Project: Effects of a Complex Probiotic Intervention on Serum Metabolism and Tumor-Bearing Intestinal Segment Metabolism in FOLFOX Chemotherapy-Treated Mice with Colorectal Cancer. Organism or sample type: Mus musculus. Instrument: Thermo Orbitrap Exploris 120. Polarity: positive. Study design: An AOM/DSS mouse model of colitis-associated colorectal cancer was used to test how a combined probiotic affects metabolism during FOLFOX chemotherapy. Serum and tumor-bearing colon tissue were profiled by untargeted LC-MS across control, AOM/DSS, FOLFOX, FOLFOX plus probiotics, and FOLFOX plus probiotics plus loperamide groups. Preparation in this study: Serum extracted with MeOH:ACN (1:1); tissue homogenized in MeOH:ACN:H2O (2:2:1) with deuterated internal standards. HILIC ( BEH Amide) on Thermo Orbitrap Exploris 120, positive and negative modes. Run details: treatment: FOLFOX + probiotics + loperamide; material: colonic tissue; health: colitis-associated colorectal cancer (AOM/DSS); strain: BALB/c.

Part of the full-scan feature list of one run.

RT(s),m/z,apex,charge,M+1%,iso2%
210,224.091,3.8e5,-,-,-
210,84.081,3.4e5,-,-,-
210,189.179,3.3e5,-,-,-
210,474.303,3.2e5,-,-,-
210,184.920,3.0e5,-,-,-
210,240.123,2.7e5,-,-,-
210,210.017,2.7e5,-,-,-
210,75.055,2.7e5,-,-,-
210,218.138,2.5e5,-,-,-
210,196.009,2.4e5,-,-,-
210,132.071,2.4e5,-,-,-
210,102.128,2.3e5,-,-,-
210,253.923,2.3e5,-,-,-
211,120.065,2.9e6,1,4,6
211,146.165,2.9e6,1,8,-
211,206.048,1.6e6,-,-,-
211,275.135,1.3e6,-,-,-
211,270.156,1.0e6,-,-,-
211,72.081,1.0e6,-,-,-
211,124.087,4.9e5,-,-,-
211,74.060,4.5e5,-,-,-
211,164.091,3.1e5,-,-,-
211,273.180,2.9e5,-,-,-
211,231.145,2.5e5,-,-,-
211,129.102,2.3e5,-,-,-
212,174.087,1.8e6,1,7,-
212,114.066,1.8e6,-,-,-
212,288.166,1.7e6,-,-,-
212,255.145,1.5e6,-,-,-
212,332.095,1.4e6,-,-,-
212,89.107,1.0e6,-,-,-
212,310.113,8.8e5,-,-,-
212,354.077,8.7e5,-,-,-
212,238.107,7.5e5,-,-,-
212,274.092,6.7e5,-,-,-
212,289.186,5.0e5,-,-,-
212,292.102,4.7e5,-,-,-
212,257.124,4.0e5,-,-,-
212,248.149,3.3e5,-,-,-
212,202.107,3.1e5,-,-,-
212,231.134,2.7e5,-,-,-
212,253.014,2.0e6,-,-,-
212,213.022,2.0e6,-,-,-
212,273.043,1.2e6,-,-,-
212,210.112,1.2e6,1,11,-
212,215.139,1.1e6,-,-,-
212,256.094,1.0e6,1,11,-
212,295.025,8.4e5,-,-,-
212,318.986,8.0e5,-,-,-
212,234.133,6.7e5,-,-,-
212,226.079,6.3e5,-,-,-
212,375.235,5.5e5,-,-,-
212,379.007,5.4e5,-,-,-
212,278.076,5.4e5,-,-,-
212,358.197,4.8e5,-,-,-
212,204.098,3.8e5,-,-,-
212,465.056,3.7e5,-,-,-
212,494.210,3.6e5,-,-,-
212,297.999,3.5e5,-,-,-
212,371.192,3.2e5,-,-,-
212,268.989,3.2e5,-,-,-
212,306.159,3.0e5,-,-,-
212,198.112,2.4e5,-,-,-
212,275.171,2.3e5,-,-,-
212,216.123,2.3e5,-,-,-
213,527.142,2.0e6,-,-,-
213,279.050,1.7e6,-,-,-
213,101.071,1.6e6,-,-,-
213,185.032,1.1e6,-,-,-
213,207.014,1.0e6,-,-,-
213,381.073,1.0e6,-,-,-
213,709.345,9.0e5,1,38,-
213,521.283,6.8e5,1,25,-
213,244.100,6.7e5,-,-,-
213,284.135,6.0e5,-,-,-
213,385.256,5.7e5,-,-,-
213,231.109,5.2e5,-,-,-
213,276.018,4.6e5,-,-,-
213,375.065,4.4e5,-,-,-
213,444.068,4.4e5,-,-,-
213,337.109,4.3e5,-,-,-
213,102.055,4.2e5,-,-,-
213,85.048,3.3e5,-,-,-
213,152.032,3.1e5,-,-,-
213,151.048,3.1e5,-,-,-
213,271.176,3.0e5,-,-,-
213,315.166,2.8e5,-,-,-
213,140.118,2.6e5,-,-,-
213,331.172,2.5e5,-,-,-
214,406.132,1.4e6,1,17,-
214,359.203,1.4e6,-,-,-
214,253.129,5.2e5,-,-,-
214,281.149,5.0e5,-,-,-
214,486.116,4.3e5,-,-,-
214,80.049,2.3e5,-,-,-
214,148.096,1.7e6,-,-,-
214,150.014,1.5e6,-,-,-
214,318.065,1.5e6,-,-,-
214,203.114,9.1e5,-,-,-
214,218.150,6.1e5,-,-,-
214,277.038,5.5e5,-,-,-
214,109.102,5.4e5,-,-,-
214,340.046,5.0e5,-,-,-
214,345.076,4.9e5,-,-,-
214,173.103,2.7e5,-,-,-
214,299.020,2.3e5,-,-,-
214,403.042,2.3e5,-,-,-
214,445.089,2.2e5,-,-,-
214,88.039,2.2e5,-,-,-
214,253.999,2.2e5,-,-,-
214,171.995,2.2e5,-,-,-
215,83.060,2.3e6,1,5,-
215,133.061,2.0e6,-,-,-
215,177.024,1.4e6,-,-,-
215,261.119,1.1e6,-,-,-
215,247.129,1.1e6,-,-,-
215,255.097,1.1e6,1,8,-
215,258.110,1.1e6,-,-,-
215,202.144,1.0e6,-,-,-
215,276.155,1.0e6,-,-,-
215,212.091,5.1e5,-,-,-
215,283.100,5.0e5,-,-,-
215,243.109,4.9e5,-,-,-
215,269.085,3.8e5,-,-,-
215,232.017,3.7e5,-,-,-
215,280.092,3.4e5,-,-,-
215,158.117,3.2e5,-,-,-
215,123.055,3.1e5,-,-,-
215,216.134,2.8e5,-,-,-
215,156.065,2.7e5,-,-,-
215,255.978,2.6e5,-,-,-
215,214.107,2.5e5,-,-,-
215,305.083,2.5e5,-,-,-
215,319.197,2.4e5,-,-,-
216,170.092,2.6e6,1,7,14
216,288.228,2.5e6,1,16,-
216,745.420,1.8e6,1,38,-
216,213.098,1.7e6,1,8,-
216,244.075,1.6e6,-,-,-
216,283.083,1.5e6,1,11,-
216,95.060,1.4e6,-,-,-
216,261.101,1.3e6,-,-,-
216,145.097,1.2e6,-,-,-
216,262.128,1.0e6,-,-,-
216,231.170,9.9e5,-,-,-
216,178.107,8.3e5,-,-,-
216,238.107,7.6e5,-,-,-
216,299.057,6.7e5,-,-,-
216,297.144,6.6e5,-,-,-
216,157.083,5.2e5,-,-,-
216,220.105,3.5e5,-,-,-
216,174.112,3.4e5,-,-,-
216,341.181,2.7e5,-,-,-
216,217.154,2.6e5,-,-,-
216,166.086,2.5e5,-,-,-
216,347.204,2.4e5,-,-,-
216,430.277,2.3e5,-,-,-
216,422.106,6.1e5,-,-,-
216,257.161,4.7e5,-,-,-
216,260.197,2.7e5,-,-,-
216,337.981,2.4e5,-,-,-
217,147.115,1.6e6,-,-,-
217,226.107,1.4e6,-,-,-
217,234.046,7.0e5,-,-,-
217,212.064,7.0e5,-,-,-
217,210.076,5.0e5,-,-,-
217,270.120,3.7e5,-,-,-
217,171.113,3.5e5,-,-,-
217,388.230,2.8e5,-,-,-
217,218.113,2.3e5,-,-,-
218,301.151,2.7e6,1,12,-
218,196.097,2.6e6,1,12,-
218,259.140,7.2e5,-,-,-
218,233.113,5.2e5,-,-,-
218,172.133,4.3e5,-,-,-
218,389.215,3.7e5,-,-,-
218,232.118,3.3e5,-,-,-
218,314.182,2.2e5,-,-,-
218,176.128,3.1e6,1,7,-
218,171.088,1.9e6,-,-,-
218,174.149,8.4e5,-,-,-
218,224.092,8.1e5,-,-,-
218,246.181,7.0e5,-,-,-
218,202.166,6.5e5,-,-,-
218,238.045,3.9e5,-,-,-
218,188.128,3.8e5,-,-,-
218,345.224,3.0e5,-,-,-
218,216.063,2.9e5,-,-,-
218,330.189,2.9e5,-,-,-
218,381.213,2.7e5,-,-,-
219,114.066,1.6e6,-,-,-
219,173.092,1.1e6,-,-,-
219,344.182,1.1e6,-,-,-
219,385.129,9.6e5,-,-,-
219,107.967,6.7e5,-,-,-
219,184.979,6.5e5,-,-,-
219,345.188,6.2e5,-,-,-
219,442.277,6.1e5,-,-,-
219,91.050,3.4e5,-,-,-
219,122.081,3.1e5,-,-,-
219,373.219,2.9e5,-,-,-
219,188.993,2.8e5,-,-,-
219,151.061,2.3e5,-,-,-
220,578.305,2.1e6,1,29,-
220,132.102,1.7e6,-,-,-
220,204.123,1.3e6,-,-,-
220,260.160,9.9e5,-,-,-
220,612.299,7.7e5,-,-,-
220,232.154,5.6e5,-,-,-
220,290.135,4.9e5,-,-,-
220,365.105,4.8e5,-,-,-
220,146.980,4.6e5,-,-,-
220,206.102,4.6e5,-,-,-
220,250.128,4.0e5,-,-,-
220,245.113,3.5e5,-,-,-
220,214.126,3.4e5,-,-,-
220,252.144,3.2e5,-,-,-
220,310.176,3.1e5,-,-,-
220,314.171,2.9e5,-,-,-
220,634.281,2.4e5,-,-,-
220,448.143,1.8e6,-,-,-
220,365.069,1.5e6,-,-,-
220,300.203,1.3e6,-,-,-
221,161.130,2.9e6,-,-,-
221,446.159,1.5e6,-,-,-
221,407.116,5.3e5,-,-,-
222,408.642,1.5e6,-,-,-
222,619.194,1.4e6,-,-,-
222,98.986,1.0e6,-,-,-
222,691.291,1.0e6,-,-,-
222,71.073,1.0e6,-,-,-
222,86.096,9.4e5,-,-,-
222,240.100,9.1e5,-,-,-
222,559.177,7.3e5,-,-,-
222,98.983,7.1e5,-,-,-
222,86.098,6.8e5,-,-,-
222,166.064,6.4e5,-,-,-
222,71.074,5.6e5,-,-,-
222,283.111,2.8e6,-,-,-
222,501.197,2.5e6,-,-,-
222,522.203,2.3e6,-,-,-
222,124.998,1.1e6,-,-,-
222,627.173,1.1e6,-,-,-
222,261.604,1.1e6,-,-,-
222,470.226,8.8e5,-,-,-
222,448.234,7.6e5,-,-,-
222,426.112,4.0e5,-,-,-
222,189.098,3.6e5,-,-,-
222,167.010,2.7e5,-,-,-
223,404.131,3.1e6,-,-,-
223,386.120,2.3e6,-,-,-
223,384.065,2.3e6,-,-,-
223,189.123,1.6e6,-,-,-
223,432.221,1.5e6,-,-,-
223,266.076,1.4e6,-,-,-
223,244.094,9.5e5,-,-,-
223,403.133,8.9e5,-,-,-
223,622.207,6.9e5,-,-,-
224,159.076,2.6e6,-,-,-
224,517.130,2.4e6,-,-,-
224,495.148,2.3e6,-,-,-
224,449.127,1.5e6,-,-,-
224,225.207,1.2e6,-,-,-
224,282.050,1.1e6,-,-,-
224,225.100,6.9e5,-,-,-
224,455.141,5.6e5,-,-,-
224,360.124,5.2e5,-,-,-
224,400.195,4.8e5,-,-,-
224,473.166,4.8e5,-,-,-
224,442.277,4.6e5,-,-,-
224,227.081,4.1e5,-,-,-
224,206.102,2.9e5,-,-,-
224,475.083,2.9e6,-,-,-
224,195.003,1.8e6,-,-,-
224,497.065,1.6e6,-,-,-
224,666.100,5.4e5,-,-,-
224,211.144,2.6e5,-,-,-
225,198.085,3.0e6,1,7,-
225,264.144,2.1e6,1,13,-
225,375.198,2.0e6,-,-,-
225,318.166,1.9e6,2,23,-
225,254.019,1.8e6,-,-,-
225,107.065,1.6e6,-,-,-
225,429.062,1.5e6,-,-,-
225,198.052,1.4e6,-,-,-
225,190.107,1.3e6,-,-,-
225,246.134,1.2e6,-,-,-
225,276.001,1.1e6,-,-,-
225,635.326,1.1e6,1,33,-
225,334.663,9.9e5,-,-,-
225,668.318,9.2e5,-,-,-
225,435.076,7.5e5,-,-,-
225,149.057,7.4e5,-,-,-
225,336.705,7.0e5,-,-,-
225,309.181,5.9e5,-,-,-
225,223.107,5.6e5,-,-,-
225,357.249,5.4e5,-,-,-
225,365.105,5.4e5,-,-,-
225,229.129,4.7e5,-,-,-
225,451.045,3.9e5,-,-,-
225,388.255,3.7e5,-,-,-
225,361.207,3.4e5,-,-,-
225,445.035,3.4e5,-,-,-
225,135.060,3.4e5,-,-,-
225,301.151,3.1e5,-,-,-
225,302.208,2.8e5,-,-,-
225,310.151,2.7e5,-,-,-
225,333.060,2.5e5,-,-,-
225,273.166,2.5e5,-,-,-
225,432.258,2.3e5,-,-,-
225,250.129,2.2e5,-,-,-
225,460.233,2.2e5,-,-,-
226,198.038,2.3e6,-,-,-
226,168.077,2.3e6,-,-,-
226,214.059,1.8e6,-,-,-
226,361.059,1.6e6,-,-,-
226,367.073,1.5e6,-,-,-
226,215.139,1.5e6,-,-,-
226,170.092,1.4e6,-,-,-
226,549.281,1.4e6,1,21,-
226,297.181,9.9e5,-,-,-
226,253.129,8.9e5,-,-,-
226,375.260,8.7e5,-,-,-
226,317.218,7.0e5,-,-,-
226,270.119,5.1e5,-,-,-
226,255.098,5.0e5,-,-,-
226,284.135,5.0e5,-,-,-
226,169.058,4.0e5,-,-,-
226,373.087,3.6e5,-,-,-
226,446.237,3.2e5,-,-,-
226,381.079,3.1e5,-,-,-
226,261.144,2.9e5,-,-,-
226,437.126,2.5e5,-,-,-
226,317.083,2.5e5,-,-,-
226,204.097,2.4e5,-,-,-
226,289.140,2.4e5,-,-,-
226,173.103,2.4e5,-,-,-
226,182.092,2.3e5,-,-,-
226,318.177,2.3e5,-,-,-
226,207.998,8.7e5,-,-,-
226,383.042,8.0e5,-,-,-
226,371.240,7.7e5,-,-,-
226,242.115,7.5e5,-,-,-
226,389.055,7.0e5,-,-,-
226,377.034,4.0e5,-,-,-
226,126.102,3.8e5,-,-,-
226,214.012,3.8e5,-,-,-
226,402.246,3.5e5,-,-,-
226,405.029,3.1e5,-,-,-
226,399.015,2.8e5,-,-,-
226,185.032,2.7e5,-,-,-
226,274.140,2.7e5,-,-,-
226,345.224,2.5e5,-,-,-
226,286.187,2.4e5,-,-,-
226,327.191,2.2e5,-,-,-
226,328.057,2.2e5,-,-,-
227,284.160,1.7e6,1,15,-
227,214.006,7.6e5,-,-,-
227,181.085,5.9e5,-,-,-
227,246.145,5.1e5,-,-,-
227,157.061,4.4e5,-,-,-
227,142.134,3.3e5,-,-,-
227,84.081,3.1e5,-,-,-
227,446.272,3.1e5,-,-,-
227,229.980,2.9e5,-,-,-
227,289.186,2.7e5,-,-,-
227,121.105,2.6e5,-,-,-
228,246.181,1.5e6,-,-,-
228,234.123,1.4e6,-,-,-
228,203.139,1.0e6,-,-,-
228,249.108,8.2e5,-,-,-
228,201.087,7.4e5,-,-,-
228,186.123,5.8e5,-,-,-
228,129.066,3.5e5,-,-,-
228,130.097,3.1e5,-,-,-
228,303.177,2.9e5,-,-,-
228,298.187,2.3e5,-,-,-
228,133.097,2.3e5,-,-,-
228,303.141,2.3e5,-,-,-
228,244.129,2.2e5,-,-,-
228,276.144,9.4e5,-,-,-
228,346.172,7.1e5,-,-,-
228,325.187,6.9e5,-,-,-
228,347.044,6.2e5,-,-,-
228,288.130,4.7e5,-,-,-
228,369.025,4.0e5,-,-,-
228,353.058,3.0e5,-,-,-
228,328.161,2.9e5,-,-,-
228,255.134,2.3e5,-,-,-
228,375.040,2.2e5,-,-,-
228,456.293,2.2e5,-,-,-
229,178.009,2.8e6,1,5,-
229,602.308,8.5e5,1,29,-
229,333.028,6.5e5,-,-,-
229,193.982,6.2e5,-,-,-
229,245.124,5.1e5,-,-,-
229,386.112,3.1e5,-,-,-
229,176.066,2.8e5,-,-,-
229,288.228,2.6e5,-,-,-
229,332.146,2.4e5,-,-,-
